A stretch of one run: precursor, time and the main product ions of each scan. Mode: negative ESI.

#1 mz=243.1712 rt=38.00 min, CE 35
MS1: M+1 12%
s (above 20% of base peak): m/z 130.095	199.138

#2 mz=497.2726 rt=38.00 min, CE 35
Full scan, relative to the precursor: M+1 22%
s (above 20% of base peak): m/z 284.218	463.384	480.361
m (5-20%): m/z 366.327	383.319
w (below 5%): m/z 240.253	349.182

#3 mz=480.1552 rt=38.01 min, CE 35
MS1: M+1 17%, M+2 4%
s (above 20% of base peak): m/z 436.303	462.212
m (5-20%): m/z 222.092	245.113	293.182	305.158	349.148	402.269	418.297	428.309

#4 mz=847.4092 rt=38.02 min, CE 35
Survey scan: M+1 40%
s (above 20% of base peak): m/z 720.471	721.491
m (5-20%): m/z 719.430

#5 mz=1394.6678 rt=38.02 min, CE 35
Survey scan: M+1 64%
s (above 20% of base peak): m/z 676.585	720.518	1059.580	1103.519
m (5-20%): m/z 1306.532	1350.585	1376.524
w (below 5%): m/z 907.512	1198.486	1332.576

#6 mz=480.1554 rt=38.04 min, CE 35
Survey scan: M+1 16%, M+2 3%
s (above 20% of base peak): m/z 436.325	462.212
m (5-20%): m/z 222.083	293.205	305.063	349.112	402.399	418.166	428.327
w (below 5%): m/z 245.125

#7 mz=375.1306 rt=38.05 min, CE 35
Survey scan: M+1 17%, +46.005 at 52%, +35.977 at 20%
s (above 20% of base peak): m/z 255.108

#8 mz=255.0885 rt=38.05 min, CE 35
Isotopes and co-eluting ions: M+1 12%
s (above 20% of base peak): m/z 212.041
m (5-20%): m/z 240.068
w (below 5%): m/z 169.064	184.048

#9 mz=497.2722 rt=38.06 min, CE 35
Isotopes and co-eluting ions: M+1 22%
s (above 20% of base peak): m/z 284.194	463.272	480.366
m (5-20%): m/z 240.156	366.202	383.421	479.741
w (below 5%): m/z 195.168	223.155	267.027

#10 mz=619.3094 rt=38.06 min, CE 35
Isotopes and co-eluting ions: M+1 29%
s (above 20% of base peak): m/z 243.142	255.180	375.261
m (5-20%): m/z 610.131
w (below 5%): m/z 601.647	602.508

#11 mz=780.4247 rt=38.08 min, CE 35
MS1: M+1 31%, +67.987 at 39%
s (above 20% of base peak): m/z 736.475
m (5-20%): m/z 718.480
w (below 5%): m/z 437.418	590.531	719.511

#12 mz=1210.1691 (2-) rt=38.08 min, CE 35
s (above 20% of base peak): m/z 1964.477	1974.523
m (5-20%): m/z 1157.268	1165.635	1963.172
w (below 5%): m/z 1059.312	1565.512	1943.455	1982.349	1995.399

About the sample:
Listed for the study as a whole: food metagenome, blank sample
MS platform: LTQ-FT (Thermo Fisher Scientific)
This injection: food: Cheese (Parmesan); organism: food metagenome
Data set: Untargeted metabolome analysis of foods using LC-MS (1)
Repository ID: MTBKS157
